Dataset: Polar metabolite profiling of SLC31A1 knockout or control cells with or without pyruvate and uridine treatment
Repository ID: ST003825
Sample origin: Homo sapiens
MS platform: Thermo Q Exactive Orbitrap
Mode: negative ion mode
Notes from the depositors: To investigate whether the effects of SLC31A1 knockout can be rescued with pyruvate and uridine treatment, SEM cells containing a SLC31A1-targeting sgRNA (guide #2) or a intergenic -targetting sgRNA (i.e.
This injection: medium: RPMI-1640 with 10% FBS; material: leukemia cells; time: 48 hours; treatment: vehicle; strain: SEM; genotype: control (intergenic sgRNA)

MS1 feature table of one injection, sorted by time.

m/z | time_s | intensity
105.019 | 839 | 6.2e5
116.929 | 842 | 2.5e5
254.982 | 842 | 1.3e5
361.042 | 842 | 8.5e4
131.083 | 844 | 7.6e5
178.060 | 844 | 1.6e5
235.079 | 844 | 9.2e4
195.087 | 845 | 3.1e5
369.199 | 845 | 1.0e5
183.113 | 847 | 6.5e5
362.994 | 848 | 3.1e5
275.013 | 848 | 2.8e5
257.982 | 848 | 1.6e5
426.937 | 848 | 1.4e5
170.010 | 848 | 1.6e5
138.094 | 848 | 1.4e5
445.063 | 852 | 8.9e4
214.000 | 853 | 4.1e5
417.068 | 853 | 1.4e5
362.994 | 856 | 3.7e5
275.013 | 856 | 3.4e5
257.982 | 856 | 2.2e5
426.937 | 856 | 1.7e5
194.906 | 858 | 2.3e5
112.988 | 869 | 1.6e5
507.063 | 869 | 9.6e4
373.042 | 869 | 9.5e4
275.013 | 870 | 4.5e5
257.982 | 870 | 2.5e5
245.015 | 870 | 7.3e4
362.993 | 871 | 3.4e5
396.961 | 871 | 3.2e5
426.937 | 871 | 1.7e5
333.019 | 871 | 7.5e4
147.030 | 872 | 6.4e5
254.982 | 874 | 8.0e4
213.982 | 876 | 5.0e5
112.988 | 878 | 1.5e5
432.943 | 878 | 7.3e4
322.981 | 879 | 1.0e5
366.971 | 879 | 9.9e4
378.989 | 879 | 8.2e4
167.976 | 881 | 7.5e4
395.969 | 882 | 7.0e5
362.994 | 882 | 4.9e5
275.013 | 882 | 4.4e5
396.961 | 882 | 4.1e5
364.991 | 882 | 3.1e5
257.982 | 882 | 2.7e5
426.937 | 882 | 2.1e5
444.948 | 885 | 1.0e5
275.041 | 887 | 1.2e5
111.009 | 887 | 5.2e5
168.984 | 887 | 9.6e4
238.892 | 887 | 8.1e4
147.030 | 889 | 6.5e5
362.994 | 890 | 3.0e5
275.013 | 890 | 2.4e5
426.937 | 890 | 1.3e5
257.982 | 890 | 1.3e5
117.019 | 890 | 3.8e5
99.009 | 892 | 4.3e5
275.013 | 895 | 6.2e5
362.993 | 895 | 5.8e5
257.982 | 895 | 4.2e5
364.991 | 895 | 4.0e5
426.937 | 895 | 2.4e5
245.015 | 895 | 1.2e5
228.013 | 895 | 1.1e5
289.029 | 895 | 9.8e4
307.989 | 895 | 8.8e4
397.965 | 895 | 8.0e4
197.008 | 895 | 7.8e4
503.049 | 898 | 9.3e4
147.030 | 900 | 6.5e5
362.993 | 900 | 3.9e5
275.013 | 900 | 3.6e5
257.982 | 900 | 2.4e5
228.013 | 900 | 8.9e4
112.988 | 903 | 1.5e5
335.008 | 904 | 1.8e5
382.966 | 904 | 8.5e4
426.937 | 904 | 7.9e4
138.020 | 904 | 1.4e6
362.994 | 904 | 1.6e5
257.982 | 904 | 1.1e5
228.999 | 906 | 1.3e5
141.002 | 907 | 1.3e5
298.914 | 907 | 8.6e4
117.019 | 910 | 4.1e5
364.991 | 910 | 2.0e5
257.982 | 910 | 1.8e5
479.068 | 913 | 9.8e4
112.988 | 915 | 1.4e5
96.977 | 915 | 1.4e5
362.994 | 916 | 1.7e5
275.013 | 916 | 1.4e5
426.937 | 916 | 8.1e4
362.993 | 924 | 1.2e5
257.982 | 924 | 1.0e5
105.019 | 928 | 5.2e5
406.903 | 928 | 1.4e5
363.977 | 929 | 2.4e5
111.009 | 931 | 4.4e5
275.013 | 931 | 3.7e5
362.993 | 931 | 2.8e5
364.992 | 931 | 2.2e5
257.982 | 931 | 1.6e5
258.921 | 934 | 1.7e5
275.013 | 935 | 3.8e5
362.994 | 935 | 2.7e5
257.982 | 935 | 1.8e5
426.937 | 935 | 1.5e5
105.019 | 940 | 5.9e5
99.009 | 942 | 4.5e5
232.925 | 943 | 1.2e5
381.988 | 943 | 9.5e4
166.055 | 945 | 9.8e4
306.986 | 946 | 8.7e5
362.993 | 946 | 7.2e5
275.013 | 946 | 7.1e5
257.982 | 946 | 6.1e5
426.938 | 946 | 3.2e5
333.019 | 946 | 2.1e5
112.988 | 946 | 1.6e5
289.029 | 946 | 1.2e5
228.013 | 946 | 1.1e5
245.015 | 946 | 1.0e5
197.007 | 946 | 8.9e4
416.947 | 946 | 7.2e4
138.020 | 952 | 1.3e6
275.013 | 956 | 2.4e5
362.993 | 956 | 2.0e5
257.982 | 956 | 1.0e5
426.937 | 956 | 8.9e4
135.945 | 956 | 7.3e4
154.948 | 965 | 3.2e5
259.986 | 969 | 8.3e5
289.029 | 969 | 5.2e5
245.015 | 969 | 4.8e5
416.948 | 969 | 2.8e5
276.988 | 969 | 2.6e5
260.992 | 969 | 2.6e5
228.932 | 969 | 1.7e5
350.976 | 969 | 1.4e5
294.904 | 969 | 1.1e5
334.897 | 969 | 1.1e5
245.039 | 969 | 1.1e5
321.001 | 969 | 1.0e5
246.024 | 969 | 9.9e4
400.868 | 969 | 9.3e4
335.016 | 969 | 7.9e4
138.020 | 969 | 1.2e6
176.028 | 969 | 7.8e5
152.989 | 969 | 2.2e5
138.986 | 969 | 1.4e5
175.017 | 969 | 9.8e4
111.009 | 971 | 4.4e5
173.958 | 973 | 7.4e4
112.988 | 974 | 1.3e5
328.926 | 979 | 1.9e5
172.958 | 982 | 7.4e5
357.011 | 983 | 7.3e4
80.965 | 990 | 6.1e5
250.948 | 990 | 1.5e5
112.988 | 996 | 1.3e5
80.965 | 1005 | 5.5e5
147.030 | 1007 | 5.7e5
123.999 | 1007 | 2.3e5
99.009 | 1008 | 4.1e5
154.960 | 1011 | 1.0e5
99.009 | 1019 | 4.5e5
112.988 | 1019 | 1.4e5
96.977 | 1021 | 1.1e5
172.970 | 1022 | 1.1e5
180.958 | 1030 | 7.6e4
80.965 | 1033 | 6.5e5
117.019 | 1033 | 4.6e5
123.999 | 1033 | 2.2e5
112.988 | 1033 | 1.3e5
99.009 | 1035 | 4.0e5
365.993 | 1036 | 1.4e5
314.886 | 1040 | 9.5e4
94.993 | 1041 | 2.7e5
254.919 | 1041 | 1.1e5
204.913 | 1046 | 9.0e4
246.930 | 1046 | 7.8e4
112.988 | 1047 | 1.1e5
244.906 | 1049 | 1.0e5
310.878 | 1049 | 9.2e4
350.871 | 1049 | 7.2e4
99.009 | 1057 | 4.8e5
123.999 | 1057 | 2.3e5
123.056 | 1058 | 9.6e4
114.020 | 1058 | 9.3e4
151.051 | 1058 | 7.1e4
102.990 | 1060 | 7.2e4
163.015 | 1063 | 1.9e5
162.950 | 1063 | 1.7e5
182.989 | 1063 | 1.4e5
